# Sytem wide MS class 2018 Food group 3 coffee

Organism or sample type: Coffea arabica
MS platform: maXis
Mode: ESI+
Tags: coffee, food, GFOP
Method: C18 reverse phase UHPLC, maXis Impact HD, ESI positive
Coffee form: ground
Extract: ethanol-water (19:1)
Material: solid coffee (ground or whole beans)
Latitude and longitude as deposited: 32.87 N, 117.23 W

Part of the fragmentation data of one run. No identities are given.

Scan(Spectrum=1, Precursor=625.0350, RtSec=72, mzs=[393.9709, 475.9937, 477.9886, 540.0056, 558.0167, 622.0288, 623.0320], intensities=[0.024, 0.028, 0.046, 0.106, 0.040, 1.000, 0.169])

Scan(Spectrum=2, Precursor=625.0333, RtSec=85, mzs=[393.9712, 475.9933, 477.9900, 540.0062, 558.0166, 622.0290, 623.0320], intensities=[0.026, 0.023, 0.045, 0.118, 0.039, 1.000, 0.179])

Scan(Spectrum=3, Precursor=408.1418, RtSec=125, mzs=[144.0370, 166.0452, 195.0878, 204.0626, 217.0694, 223.0676, 232.0719, 241.0770, 287.0658, 320.1066], intensities=[0.152, 0.210, 0.161, 0.190, 0.497, 0.131, 0.809, 1.000, 0.127, 0.309])

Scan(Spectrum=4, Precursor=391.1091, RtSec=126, mzs=[135.0457, 138.0658, 139.0666, 145.0286, 163.0390, 195.0874, 196.0903, 255.0153, 273.0286, 287.0681], intensities=[0.024, 0.204, 0.028, 0.023, 0.104, 1.000, 0.121, 0.030, 0.049, 0.027])

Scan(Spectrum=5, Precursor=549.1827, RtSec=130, mzs=[138.0655, 163.0385, 164.0421, 195.0874, 196.0899], intensities=[0.046, 0.237, 0.025, 1.000, 0.106])

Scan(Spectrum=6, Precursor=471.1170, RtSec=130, mzs=[84.9603, 135.0413, 145.0273, 163.0385, 164.0426, 195.0858, 267.0391, 297.0520, 315.0597, 429.0728], intensities=[0.111, 0.104, 0.109, 1.000, 0.100, 0.211, 0.103, 0.331, 0.473, 0.162])

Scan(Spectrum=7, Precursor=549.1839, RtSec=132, mzs=[138.0662, 163.0378, 164.0418, 195.0870, 196.0898], intensities=[0.050, 0.315, 0.046, 1.000, 0.122])

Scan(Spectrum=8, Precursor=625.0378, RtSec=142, mzs=[393.9708, 455.9868, 475.9951, 477.9902, 540.0060, 558.0173, 622.0290, 623.0321], intensities=[0.022, 0.021, 0.025, 0.048, 0.117, 0.043, 1.000, 0.169])

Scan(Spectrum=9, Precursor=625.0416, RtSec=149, mzs=[393.9706, 455.9864, 475.9941, 477.9896, 540.0057, 558.0175, 622.0293, 623.0322], intensities=[0.022, 0.021, 0.026, 0.044, 0.116, 0.038, 1.000, 0.179])

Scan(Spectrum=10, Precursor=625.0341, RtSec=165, mzs=[393.9710, 475.9950, 477.9903, 540.0057, 558.0174, 622.0287, 623.0319], intensities=[0.028, 0.024, 0.045, 0.109, 0.039, 1.000, 0.168])

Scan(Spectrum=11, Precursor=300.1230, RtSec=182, mzs=[258.0748, 270.0788, 284.0918, 285.0985, 298.1063, 300.1245], intensities=[0.058, 0.082, 0.143, 0.094, 0.051, 1.000])

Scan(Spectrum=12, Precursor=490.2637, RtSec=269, mzs=[147.0412, 149.0610, 194.0898, 293.1528, 307.1768, 311.1638, 329.1734, 406.2413, 488.2326, 490.2623], intensities=[0.092, 0.047, 0.090, 0.047, 0.089, 0.073, 0.218, 0.035, 0.039, 1.000])

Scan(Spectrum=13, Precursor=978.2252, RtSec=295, mzs=[357.2035, 358.2097, 611.2742, 644.0089, 645.0118], intensities=[0.472, 0.132, 0.037, 1.000, 0.171])

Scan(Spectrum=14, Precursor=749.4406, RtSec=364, mzs=[523.2667, 592.3375, 636.3593, 637.3557, 638.3682, 749.4428], intensities=[0.022, 0.023, 0.113, 0.052, 0.018, 1.000])

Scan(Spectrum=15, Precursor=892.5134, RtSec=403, mzs=[745.4269, 745.4822, 892.5175], intensities=[0.047, 0.059, 1.000])

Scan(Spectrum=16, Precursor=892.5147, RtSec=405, mzs=[745.4508, 746.4570, 892.5175], intensities=[0.066, 0.031, 1.000])

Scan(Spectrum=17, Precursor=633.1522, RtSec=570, mzs=[329.2416, 633.1511], intensities=[0.030, 1.000])

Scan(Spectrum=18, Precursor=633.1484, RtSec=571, mzs=[633.1485], intensities=[1.000])

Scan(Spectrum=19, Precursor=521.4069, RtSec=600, mzs=[521.4066], intensities=[1.000])

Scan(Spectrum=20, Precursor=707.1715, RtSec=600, mzs=[707.1688], intensities=[1.000])

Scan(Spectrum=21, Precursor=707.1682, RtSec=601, mzs=[707.1696], intensities=[1.000])

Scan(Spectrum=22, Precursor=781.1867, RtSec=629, mzs=[184.0757, 226.9514, 317.8760, 781.1827], intensities=[0.046, 0.056, 0.043, 1.000])

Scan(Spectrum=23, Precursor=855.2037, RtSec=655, mzs=[216.9219, 295.9001, 317.8671, 855.2068], intensities=[0.064, 0.061, 0.047, 1.000])

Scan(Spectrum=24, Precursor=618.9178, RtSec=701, mzs=[90.9762, 413.9802, 455.9825, 475.9922, 477.9936, 540.0020, 541.0149, 558.0187, 615.5776, 616.5837], intensities=[0.183, 0.142, 0.245, 0.314, 0.242, 1.000, 0.185, 0.383, 0.252, 0.200])

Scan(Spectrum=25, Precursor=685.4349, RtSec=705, mzs=[685.4348], intensities=[1.000])

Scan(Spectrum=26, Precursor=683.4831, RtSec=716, mzs=[226.9494, 295.8955, 317.8774, 368.9506, 541.9318, 615.4950, 616.5016, 616.5887, 617.4999], intensities=[0.042, 0.100, 0.089, 0.072, 0.042, 1.000, 0.524, 0.038, 0.095])

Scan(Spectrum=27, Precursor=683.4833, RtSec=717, mzs=[152.9672, 215.9975, 317.8790, 368.9482, 436.9307, 615.4956, 615.5766, 616.4999, 617.5029], intensities=[0.048, 0.041, 0.033, 0.056, 0.038, 1.000, 0.054, 0.517, 0.088])

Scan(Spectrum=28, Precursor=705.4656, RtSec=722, mzs=[158.9641, 226.9499, 295.8977, 393.9423, 559.5308, 690.4682, 690.7944, 705.4598], intensities=[0.125, 0.110, 0.220, 0.079, 0.079, 0.085, 0.073, 1.000])

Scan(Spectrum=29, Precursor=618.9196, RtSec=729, mzs=[368.9471, 413.9817, 436.9321, 455.9905, 475.9969, 477.9947, 540.0042, 558.0173, 615.5781, 616.5871], intensities=[0.137, 0.208, 0.128, 0.135, 0.185, 0.500, 1.000, 0.212, 0.956, 0.560])

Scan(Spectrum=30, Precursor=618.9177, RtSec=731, mzs=[331.9507, 368.9535, 413.9758, 436.9444, 477.9894, 540.0073, 558.0165, 615.5819, 616.5828], intensities=[0.088, 0.228, 0.191, 0.089, 0.156, 0.611, 0.326, 1.000, 0.582])
